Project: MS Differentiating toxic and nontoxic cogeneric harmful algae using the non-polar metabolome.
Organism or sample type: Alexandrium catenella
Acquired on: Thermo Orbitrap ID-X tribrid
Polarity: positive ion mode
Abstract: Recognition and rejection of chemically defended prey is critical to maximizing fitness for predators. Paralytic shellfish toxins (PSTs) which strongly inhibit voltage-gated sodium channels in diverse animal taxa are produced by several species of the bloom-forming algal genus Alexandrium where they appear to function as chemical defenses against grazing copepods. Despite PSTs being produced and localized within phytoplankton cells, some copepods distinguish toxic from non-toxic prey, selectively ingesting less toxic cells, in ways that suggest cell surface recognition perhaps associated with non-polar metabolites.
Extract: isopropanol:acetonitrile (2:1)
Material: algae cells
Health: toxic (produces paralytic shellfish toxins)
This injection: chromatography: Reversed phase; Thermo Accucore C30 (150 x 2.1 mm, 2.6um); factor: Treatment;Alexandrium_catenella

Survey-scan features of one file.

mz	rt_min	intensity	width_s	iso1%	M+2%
994.771	5.54	1.1e6	5	66	20
915.632	5.55	4.8e5	4	53	16
1078.807	5.55	4.3e5	5	60	25
413.266	5.60	9.1e5	10	-	-
436.342	5.61	1.5e6	46	31	-
416.373	5.61	5.3e5	44	-	-
1103.940	5.62	6.5e5	3	78	34
583.633	5.63	1.6e6	2	25	-
563.465	5.63	1.3e6	4	33	-
558.509	5.63	4.2e5	6	42	-
1129.956	5.63	1.5e6	4	88	35
527.570	5.63	4.6e5	2	21	-
808.608	5.64	4.2e5	11	63	-
930.679	5.65	8.6e5	4	70	22
824.661	5.65	6.1e5	4	52	11
852.692	5.65	5.0e5	4	52	19
1048.000	5.66	1.3e6	4	56	23
1018.713	5.66	4.3e5	7	81	-
879.600	5.67	8.1e5	4	50	-
657.468	5.67	7.1e5	6	50	-
285.242	5.67	5.5e5	5	-	-
605.454	5.67	5.0e5	5	41	-
339.289	5.67	4.7e5	4	22	-
1094.729	5.67	4.6e5	3	84	-
567.498	5.67	4.1e5	4	35	-
549.488	5.68	2.3e6	4	41	7
1151.016	5.68	1.5e6	4	72	28
871.786	5.68	8.5e5	6	65	23
526.567	5.69	1.6e6	7	41	-
1069.982	5.69	7.9e5	6	79	24
612.556	5.69	7.5e5	5	-	-
525.547	5.69	4.1e5	7	31	-
710.572	5.70	4.1e6	5	62	13
1042.792	5.70	1.8e6	4	64	19
962.011	5.70	1.3e6	6	61	23
1134.854	5.70	1.3e6	4	71	29
715.527	5.70	8.1e5	6	54	17
554.598	5.70	5.2e5	8	38	-
1064.707	5.71	2.2e6	4	73	21
507.525	5.71	1.9e6	4	38	7
503.491	5.71	8.1e5	7	-	-
925.569	5.71	6.0e5	4	73	39
1114.849	5.71	5.8e5	4	87	32
1162.885	5.71	5.1e5	4	77	38
665.533	5.71	4.8e5	4	45	-
738.603	5.71	4.7e5	4	46	-
594.630	5.72	1.1e6	4	38	-
608.645	5.72	7.0e5	4	38	-
1139.810	5.72	5.9e5	4	73	28
1016.755	5.72	4.7e5	5	75	24
660.556	5.73	1.8e6	5	46	14
665.512	5.73	5.3e5	4	55	-
1417.123	5.73	5.1e5	3	109	52
852.517	5.73	4.6e5	4	36	-
1330.018	5.73	4.1e5	3	113	49
788.625	5.74	1.4e6	4	46	11
988.724	5.74	8.3e5	5	58	13
1058.802	5.74	8.3e5	5	79	29
1072.818	5.74	5.8e5	4	64	-
1420.049	5.74	4.2e5	4	100	54
936.622	5.75	1.6e6	5	73	17
907.522	5.75	1.3e6	6	76	20
766.577	5.75	1.3e6	7	63	16
950.637	5.75	1.0e6	5	71	18
942.549	5.75	9.1e5	6	42	8
938.541	5.76	1.1e6	5	-	-
982.771	5.76	5.7e5	6	64	23
912.692	5.76	3.9e5	5	57	-
924.729	5.77	3.7e6	6	66	20
1026.653	5.77	2.3e6	5	85	26
1040.669	5.77	1.8e6	6	78	27
961.530	5.77	1.0e6	5	80	22
794.608	5.77	4.4e5	7	51	18
814.641	5.78	1.2e6	5	50	16
686.572	5.79	1.2e6	4	54	10
771.533	5.79	4.3e5	7	48	-
1038.739	5.80	3.4e6	4	70	30
1122.833	5.80	3.3e6	5	82	32
1066.770	5.80	2.7e6	4	74	30
1043.695	5.80	1.4e6	4	70	23
978.776	5.82	3.8e5	6	64	21
983.574	5.85	4.3e5	5	78	25
826.598	5.86	6.1e5	5	66	19
900.672	5.86	4.1e5	8	-	-
610.541	5.87	1.6e6	5	50	8
615.496	5.87	9.4e5	5	41	10
507.525	5.88	4.6e5	5	41	-
594.630	5.88	4.3e5	5	47	-
762.624	5.88	4.1e5	8	41	-
974.539	5.89	9.2e5	4	66	19
734.593	5.90	4.3e5	8	54	13
636.556	5.93	6.6e5	4	40	9
1056.807	5.95	4.7e5	5	70	23
972.786	5.99	6.2e5	5	64	28
958.771	5.99	9.6e5	4	66	24
888.693	5.99	5.2e5	4	49	15
916.724	5.99	4.5e5	4	62	18
917.579	6.02	4.4e5	5	68	21
1038.689	6.03	5.8e5	5	78	23
973.566	6.04	1.4e6	5	79	25
951.584	6.04	1.3e6	5	66	23
891.527	6.04	8.0e5	5	74	20
1052.705	6.04	4.4e5	5	84	30
1084.839	6.05	1.8e6	5	78	30
938.708	6.08	4.0e6	6	61	21
966.739	6.08	3.6e6	6	68	20
943.663	6.08	1.9e6	6	63	21
965.719	6.08	6.1e5	6	43	-
982.771	6.08	4.7e5	6	66	-
568.566	6.15	7.4e5	4	37	-
892.666	6.15	6.3e5	10	63	-
814.598	6.15	3.9e5	4	53	-
946.713	6.16	9.9e5	12	70	24
923.637	6.16	7.0e5	11	56	-
880.645	6.16	4.0e5	6	77	29
852.614	6.17	9.9e5	4	63	19
653.675	6.17	6.4e5	6	-	-
828.614	6.17	4.7e5	5	50	-
918.682	6.18	1.8e6	6	61	20
1268.949	6.18	5.9e5	4	90	43
565.567	6.19	3.5e6	5	46	7
1404.913	6.19	3.5e6	5	90	43
907.522	6.19	3.5e6	5	70	23
989.561	6.19	3.4e6	6	72	9
666.687	6.19	1.5e6	6	52	18
891.527	6.19	1.2e6	6	76	24
610.625	6.19	5.7e5	6	43	-
1057.549	6.19	4.1e5	7	87	-
1934.151	6.20	2.7e6	4	154	-
652.672	6.20	1.4e6	6	-	-
1082.715	6.20	6.4e5	6	80	23
1415.806	6.20	5.2e5	4	61	24
1933.144	6.20	4.3e5	3	-	-
1057.686	6.21	7.9e5	7	-	-
876.672	6.21	6.4e5	8	71	19
1432.832	6.21	5.2e5	6	81	46
945.610	6.21	4.5e5	6	68	-
636.556	6.22	9.6e5	4	-	-
909.529	6.22	6.1e5	2	22	-
1046.745	6.22	5.0e5	12	69	-
952.724	6.23	1.2e6	5	62	20
1036.818	6.23	5.6e5	5	65	26
957.679	6.23	5.2e5	4	89	26
1891.301	6.23	4.3e5	4	127	105
800.604	6.23	4.0e5	3	-	-
978.739	6.23	1.0e6	4	54	-
980.755	6.23	8.9e5	6	64	23
930.718	6.23	7.3e5	12	61	21
920.698	6.23	6.7e5	10	-	-
1048.818	6.23	6.7e5	4	78	31
1062.833	6.23	4.1e5	3	55	31
1006.771	6.24	8.2e5	4	72	-
837.517	6.25	1.2e6	4	63	16
983.695	6.25	5.6e5	5	77	33
1066.722	6.26	2.8e6	4	65	20
924.622	6.27	3.9e5	5	53	-
554.551	6.28	7.1e5	4	35	-
1060.817	6.28	5.1e5	4	60	-
908.646	6.28	4.4e5	10	-	-
793.578	6.29	5.8e5	5	101	-
815.591	6.29	4.8e5	4	100	-
906.680	6.29	4.6e5	4	-	-
907.643	6.29	4.3e5	12	-	-
925.488	6.31	9.6e5	5	73	40
1030.603	6.31	5.2e5	4	82	40
959.494	6.32	3.1e6	4	66	41
943.499	6.32	3.0e6	5	69	37
874.656	6.32	4.6e5	13	-	-
1110.854	6.32	4.5e5	4	89	-
965.481	6.33	3.8e5	5	81	40
908.755	6.34	4.0e6	4	59	19
686.572	6.34	3.2e6	6	50	11
922.771	6.34	2.7e6	4	56	23
838.677	6.34	2.2e6	4	47	15
866.708	6.34	1.8e6	4	61	17
900.671	6.34	9.5e5	7	69	-
691.527	6.34	8.5e5	5	41	10
843.632	6.34	8.2e5	4	50	13
928.703	6.34	7.8e5	8	67	-
1010.797	6.34	6.5e5	5	94	-
844.703	6.34	4.9e5	5	45	-
984.786	6.34	4.8e5	6	71	-
714.603	6.34	4.6e5	6	42	-
940.722	6.34	4.6e5	3	84	-
1012.638	6.34	4.0e5	4	66	22
821.163	6.34	3.9e5	6	53	-
1571.053	6.35	9.2e5	4	102	52
970.749	6.35	6.5e5	7	75	-
900.729	6.35	6.2e5	4	65	24
905.627	6.35	4.8e5	6	63	-
984.765	6.35	4.6e5	7	59	-
966.739	6.35	1.5e6	3	64	-
480.514	6.35	7.1e5	5	32	-
943.664	6.35	6.2e5	4	75	-
1008.786	6.36	2.7e6	4	68	-
938.708	6.36	1.7e6	5	62	-
1022.802	6.36	1.6e6	5	72	-
1096.839	6.36	4.0e5	7	-	-
1142.754	6.36	3.9e5	4	80	27
992.755	6.37	1.4e6	4	72	12
